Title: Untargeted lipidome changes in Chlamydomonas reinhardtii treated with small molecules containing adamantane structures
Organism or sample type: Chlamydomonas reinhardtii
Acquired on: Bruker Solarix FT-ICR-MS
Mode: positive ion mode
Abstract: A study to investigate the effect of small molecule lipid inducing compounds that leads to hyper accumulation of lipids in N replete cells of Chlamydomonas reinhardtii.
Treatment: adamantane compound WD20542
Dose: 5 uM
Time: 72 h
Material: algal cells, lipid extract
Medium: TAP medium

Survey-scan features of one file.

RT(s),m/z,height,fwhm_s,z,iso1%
1468,435.820,5.0e6,13,-,-
1468,1200.945,2.5e6,11,-,-
1468,1675.127,2.0e6,11,1,83
1468,252.525,2.0e6,22,-,-
1468,1717.154,1.8e6,6,1,96
1468,290.556,1.7e6,9,-,-
1468,1793.135,1.7e6,5,-,-
1469,378.314,5.9e6,13,2,48
1469,252.185,4.1e6,19,3,51
1469,962.636,2.5e6,11,-,-
1469,1635.077,2.1e6,14,1,100
1469,407.280,2.0e6,22,-,-
1469,962.550,1.7e6,12,-,-
1469,798.596,4.0e6,9,1,57
1469,468.370,3.2e6,5,-,-
1469,1790.920,3.1e6,5,-,-
1469,189.141,2.7e6,17,-,-
1469,252.216,2.7e6,11,3,40
1469,814.420,1.8e6,14,1,60
1470,874.562,6.7e6,13,-,-
1470,252.180,5.2e6,21,3,46
1470,1512.087,3.1e6,16,1,108
1470,1924.044,3.0e6,37,-,-
1470,1659.857,2.5e6,7,1,66
1470,252.197,1.9e6,13,-,-
1471,704.434,6.0e6,15,1,48
1471,378.245,4.0e6,17,2,49
1471,189.138,3.3e6,17,-,-
1471,252.174,3.0e6,15,3,45
1471,1199.942,3.0e6,12,-,-
1471,1408.046,6.3e6,11,1,99
1471,1687.124,5.7e6,9,1,95
1471,1504.916,4.9e6,12,1,82
1472,758.533,6.1e6,7,-,-
1472,1627.058,5.6e6,17,-,-
1472,770.600,2.2e6,10,1,56
1473,893.497,6.0e6,11,1,73
1473,950.560,3.5e6,4,1,64
1473,778.542,1.9e6,11,-,-
1473,1693.158,3.2e6,12,1,107
1473,252.191,2.8e6,6,-,-
1473,950.481,2.6e6,23,1,54
1473,645.449,2.3e6,8,-,-
1473,1512.999,2.3e6,11,1,63
1473,871.870,1.8e6,8,-,-
1473,352.270,1.8e6,13,2,49
1473,1790.770,1.7e6,4,-,-
1474,871.252,5.6e6,5,-,-
1474,1932.345,5.1e6,25,-,-
1474,716.508,3.3e6,17,1,42
1474,1944.927,2.9e6,25,-,-
1474,775.555,2.4e6,3,-,-
1474,759.549,1.9e6,5,-,-
1474,1792.026,1.9e6,5,-,-
1474,435.713,1.7e6,13,-,-
1475,1490.997,5.0e6,11,1,71
1475,887.530,4.8e6,11,-,-
1475,1611.007,3.8e6,13,1,101
1475,768.499,3.7e6,10,1,47
1475,1576.043,1.7e6,17,-,-
1475,798.571,6.9e6,15,1,57
1475,579.523,4.1e6,11,1,44
1475,748.528,2.4e6,16,-,-
1475,1625.030,2.4e6,5,-,-
1475,1536.960,2.2e6,17,-,-
1475,610.531,1.8e6,13,-,-
1476,1622.033,7.4e6,11,1,101
1476,217.897,6.0e6,12,-,-
1476,872.653,5.6e6,7,-,-
1476,768.561,5.2e6,10,-,-
1476,290.866,3.7e6,14,-,-
1476,1497.031,2.8e6,9,-,-
1476,352.246,2.8e6,16,-,-
1476,436.322,2.6e6,19,-,-
1476,290.879,2.5e6,13,-,-
1476,1519.052,2.5e6,6,1,80
1476,174.316,2.5e6,5,-,-
1476,704.391,2.4e6,13,1,50
1476,174.322,2.4e6,5,-,-
1476,740.474,2.3e6,7,-,-
1476,352.257,1.8e6,13,2,44
1476,768.443,1.8e6,10,-,-
1476,844.546,1.7e6,11,-,-
1477,436.314,4.2e6,5,2,34
1477,888.533,2.8e6,13,-,-
1477,1465.017,2.7e6,13,-,-
1477,174.313,2.5e6,27,-,-
1477,1440.936,1.8e6,7,-,-
1477,690.492,4.0e6,11,1,50
1477,798.525,2.8e6,13,-,-
1477,1473.032,1.8e6,9,1,82
1478,730.488,4.3e6,15,1,44
1478,887.507,4.1e6,7,1,62
1478,888.463,3.1e6,14,-,-
1478,871.186,2.8e6,4,-,-
1478,1498.036,2.5e6,7,-,-
1479,1525.080,4.5e6,5,1,96
1479,798.498,3.7e6,17,1,53
1479,800.537,2.9e6,12,-,-
1479,769.565,2.2e6,11,-,-
